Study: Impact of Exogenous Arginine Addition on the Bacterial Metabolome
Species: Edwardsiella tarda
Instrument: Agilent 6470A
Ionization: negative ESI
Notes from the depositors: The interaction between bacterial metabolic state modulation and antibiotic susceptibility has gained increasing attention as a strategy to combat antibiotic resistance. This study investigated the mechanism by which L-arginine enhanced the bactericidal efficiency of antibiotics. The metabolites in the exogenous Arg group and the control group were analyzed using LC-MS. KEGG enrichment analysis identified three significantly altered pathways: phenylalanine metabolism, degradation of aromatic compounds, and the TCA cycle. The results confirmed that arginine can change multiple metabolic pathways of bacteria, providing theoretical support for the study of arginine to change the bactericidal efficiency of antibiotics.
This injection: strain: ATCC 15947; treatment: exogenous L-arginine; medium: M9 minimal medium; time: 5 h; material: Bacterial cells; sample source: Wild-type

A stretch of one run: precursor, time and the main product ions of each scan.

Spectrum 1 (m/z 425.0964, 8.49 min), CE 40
78.9578: 225
140.0107: 69
152.9950: 21
196.0371: 106
227.2015: 999
228.2046: 533

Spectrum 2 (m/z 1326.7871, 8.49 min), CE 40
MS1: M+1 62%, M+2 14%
140.0106: 25
196.0376: 29
214.0489: 28
227.2010: 401
253.1859: 24
253.2170: 999
254.2197: 30
424.2469: 290
450.2621: 815
451.2621: 27

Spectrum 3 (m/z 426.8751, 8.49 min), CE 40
78.9578: 287
80.9619: 62
140.0107: 70
142.0151: 27
196.0374: 85
197.0404: 49
198.0418: 58
227.2012: 799
228.2046: 712
229.2073: 999
230.2098: 54

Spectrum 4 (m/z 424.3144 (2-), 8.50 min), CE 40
78.9578: 104
140.0106: 42
196.0372: 95
227.2014: 999
228.2046: 113

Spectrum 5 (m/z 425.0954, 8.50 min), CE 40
78.9578: 233
140.0107: 74
196.0373: 104
227.2015: 999
228.2047: 511

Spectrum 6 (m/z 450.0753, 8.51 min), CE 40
78.9578: 36
253.2174: 999
254.2205: 23

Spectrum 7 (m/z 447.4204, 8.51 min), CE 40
78.9580: 249
109.9627: 105
146.9607: 316
174.9553: 999
218.8039: 809
218.8280: 216
242.9441: 360

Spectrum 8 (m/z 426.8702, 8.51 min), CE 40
78.9578: 268
80.9620: 58
140.0106: 47
142.0152: 23
152.9955: 20
196.0371: 85
197.0403: 54
198.0418: 83
216.0529: 25
227.2012: 779
228.2046: 691
229.2073: 999
230.2099: 60

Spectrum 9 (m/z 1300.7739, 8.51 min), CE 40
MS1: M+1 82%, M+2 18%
126.9176: 40
140.0112: 55
196.0381: 117
198.2217: 34
227.2010: 921
253.2171: 700
258.0902: 38
400.7903: 46
424.2468: 999
425.2462: 56
450.2617: 518
694.2665: 69

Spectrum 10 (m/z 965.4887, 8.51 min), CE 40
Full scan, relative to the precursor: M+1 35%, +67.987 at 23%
78.9578: 192
140.0102: 51
196.0374: 114
214.0482: 56
227.2010: 804
228.2040: 45
253.1866: 33
253.2169: 999
253.2480: 27
254.2207: 37
329.9316: 27
424.2468: 457
424.3076: 40
425.2515: 29
450.2622: 522
492.2367: 56
518.2480: 72
813.4637: 22
897.5012: 223

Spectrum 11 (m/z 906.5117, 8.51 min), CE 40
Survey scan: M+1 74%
78.9578: 55
152.9948: 92
224.8526: 32
227.0322: 30
227.2011: 999
228.2047: 35
253.2156: 30
455.2412: 897
455.3142: 38
456.2465: 33
690.7111: 20

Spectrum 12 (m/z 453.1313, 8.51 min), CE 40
78.9578: 103
112.9843: 181
140.0107: 27
152.9949: 30
180.9720: 39
214.0489: 24
216.0529: 31
220.1787: 46
225.1859: 71
248.9600: 59
253.2172: 449
254.2205: 999
255.2233: 769
256.2260: 536

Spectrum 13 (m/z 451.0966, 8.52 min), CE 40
78.9578: 44
140.0106: 22
214.0477: 32
253.2173: 999
254.2205: 634

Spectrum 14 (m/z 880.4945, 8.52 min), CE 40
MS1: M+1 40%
78.9577: 57
84.0785: 34
152.9942: 93
175.9623: 31
218.8090: 314
227.1756: 44
227.2012: 999
455.2406: 715

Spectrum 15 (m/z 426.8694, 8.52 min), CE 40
78.9578: 255
80.9621: 66
140.0108: 62
142.0150: 25
196.0373: 87
197.0410: 54
198.0421: 65
218.7862: 31
227.2012: 773
228.2047: 685
229.2073: 999
230.2098: 50

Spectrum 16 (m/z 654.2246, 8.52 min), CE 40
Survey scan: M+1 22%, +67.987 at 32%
78.9578: 70
112.9844: 131
152.9944: 25
196.0371: 39
214.0473: 25
253.1860: 26
253.2171: 999
253.2477: 26
254.2202: 30
450.1912: 29
450.2624: 500
518.2493: 192

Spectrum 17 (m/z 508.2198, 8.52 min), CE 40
78.9578: 440
96.9681: 53
150.9790: 21
152.9948: 999
171.0054: 40
196.0367: 29
218.2186: 46
227.2005: 21
253.2171: 401
407.2197: 236
450.2614: 105

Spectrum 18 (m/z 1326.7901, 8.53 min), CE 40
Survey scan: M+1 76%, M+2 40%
129.0005: 63
227.2013: 393
253.2171: 999
268.9972: 66
424.2449: 298
450.2615: 727
733.7464: 72

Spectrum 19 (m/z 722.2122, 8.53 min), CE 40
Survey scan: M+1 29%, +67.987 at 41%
78.9579: 67
112.9842: 326
196.0362: 45
208.7539: 32
214.0487: 50
224.8621: 36
253.2171: 999
301.7667: 32
346.8543: 38
360.2518: 41
395.7354: 39
436.9873: 37
450.2600: 336
473.1821: 35
518.2501: 469

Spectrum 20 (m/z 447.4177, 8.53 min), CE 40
78.9577: 119
121.1567: 78
137.0917: 70
146.9602: 500
174.9555: 999
242.9433: 291

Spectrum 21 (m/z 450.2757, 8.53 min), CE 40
78.9578: 42
140.0105: 20
214.0476: 22
253.2173: 999
254.2204: 56

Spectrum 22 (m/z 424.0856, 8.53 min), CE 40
78.9578: 126
140.0107: 39
196.0372: 90
227.2013: 999

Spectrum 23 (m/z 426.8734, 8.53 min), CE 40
78.9578: 278
80.9621: 63
140.0104: 77
142.0150: 21
196.0373: 91
197.0403: 41
198.0416: 68
217.8651: 83
227.2012: 815
228.2045: 690
229.2073: 999
230.2106: 55

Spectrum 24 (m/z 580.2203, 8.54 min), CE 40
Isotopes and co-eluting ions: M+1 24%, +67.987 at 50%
78.9578: 999
140.0107: 155
149.9424: 81
150.9795: 74
152.9943: 275
164.9259: 403
196.0374: 488
217.7822: 96
217.8113: 155
217.8497: 543
217.8837: 159
223.9635: 131
279.9906: 121
298.0004: 625
373.1454: 259
488.2089: 116
534.2129: 700
534.9634: 81

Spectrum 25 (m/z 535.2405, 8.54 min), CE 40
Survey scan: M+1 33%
55.0283: 68
61.9872: 495
78.9578: 334
152.9950: 206
196.0373: 135
218.0222: 64
218.0605: 296
218.0955: 122
224.8510: 96
227.2014: 129
253.2169: 999
450.2655: 234
535.2358: 261

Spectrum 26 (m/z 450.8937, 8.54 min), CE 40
78.9578: 48
214.0481: 27
253.2172: 999
254.2205: 141

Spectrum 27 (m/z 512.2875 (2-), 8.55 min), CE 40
78.9576: 199
152.9948: 410
217.8062: 303
217.8335: 158
227.2015: 58
236.6244: 38
267.2330: 999
268.2357: 74
303.4682: 58
349.9323: 44
400.8535: 41
422.1402: 37
512.2867: 440
757.3517: 117
759.4001: 40

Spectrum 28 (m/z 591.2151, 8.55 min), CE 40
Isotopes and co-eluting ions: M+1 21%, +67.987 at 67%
78.9579: 82
88.9261: 47
105.0526: 48
112.9841: 90
116.9277: 119
117.9272: 51
152.9947: 197
227.2011: 999
293.9233: 52
455.2405: 657
455.3039: 59
538.8521: 52

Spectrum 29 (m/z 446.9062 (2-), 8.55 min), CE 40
63.6636: 53
72.0081: 50
74.8923: 49
78.9577: 73
120.5040: 45
131.5139: 50
139.0761: 50
146.9602: 320
174.9549: 999
179.4548: 54
186.2429: 55
196.0385: 78
210.8904: 54
218.0217: 540
231.9537: 46
242.9434: 451
406.9966: 69
528.6848: 54
733.4229: 57
783.1746: 60

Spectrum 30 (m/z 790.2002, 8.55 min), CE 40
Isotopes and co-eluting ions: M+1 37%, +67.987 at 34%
112.9845: 450
224.8519: 100
253.2171: 999
450.2614: 286
518.2505: 305
605.0007: 80

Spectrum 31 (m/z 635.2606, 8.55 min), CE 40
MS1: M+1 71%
78.9578: 999
96.9682: 116
112.9163: 52
152.9947: 705
164.1036: 47
171.0049: 353
198.9101: 49
227.0266: 61
331.1053: 56
407.2206: 148
635.2576: 348

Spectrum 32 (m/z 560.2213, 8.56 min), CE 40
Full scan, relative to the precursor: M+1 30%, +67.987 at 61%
78.9577: 175
112.9843: 27
140.0107: 33
152.9945: 71
196.0373: 143
217.8257: 279
227.2011: 999
227.2277: 27
228.2028: 28
267.2322: 42
424.2469: 617
429.2667: 20
492.2311: 192
558.0380: 23

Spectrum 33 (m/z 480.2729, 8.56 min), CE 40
64.9778: 191
78.9578: 959
140.0108: 555
152.9948: 271
188.1508: 145
196.0383: 183
227.2011: 263
237.2223: 342
251.2025: 271
252.2043: 822
253.2145: 160
283.2277: 999
445.3570: 154

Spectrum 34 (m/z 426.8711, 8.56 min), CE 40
78.9578: 259
80.9618: 67
112.9844: 40
140.0106: 67
141.0145: 21
142.0143: 23
152.9949: 23
196.0378: 78
197.0399: 46
198.0407: 57
216.0524: 32
218.8027: 62
224.8576: 24
224.8795: 26
227.1754: 25
227.2014: 786
228.2046: 700
229.2073: 999
230.2096: 34

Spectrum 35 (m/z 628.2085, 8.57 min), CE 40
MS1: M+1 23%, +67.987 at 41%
59.9401: 41
78.9578: 178
112.9844: 103
179.0906: 48
196.0375: 131
222.9535: 136
227.2012: 999
424.2461: 560
492.2346: 201

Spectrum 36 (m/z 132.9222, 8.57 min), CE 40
100.9323: 61
115.9195: 999
116.9194: 90
117.9171: 60
132.9222: 105

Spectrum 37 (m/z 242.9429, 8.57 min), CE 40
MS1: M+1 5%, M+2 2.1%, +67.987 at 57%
118.9650: 165
146.9601: 713
160.9759: 22
174.9552: 999
220.1443: 25
220.1702: 59

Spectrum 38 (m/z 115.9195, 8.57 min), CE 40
99.9246: 320
100.9246: 14
115.9196: 999

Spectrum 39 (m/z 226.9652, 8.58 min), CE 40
86.9924: 115
102.9873: 144
114.9874: 158
130.9824: 904
142.9913: 103
144.9974: 46
158.9776: 999
159.0041: 40
159.9794: 49
162.9984: 89
166.9913: 35
178.9917: 53
186.9990: 43
206.9878: 67

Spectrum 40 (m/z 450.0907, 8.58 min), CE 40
78.9578: 38
214.0479: 23
253.2173: 999
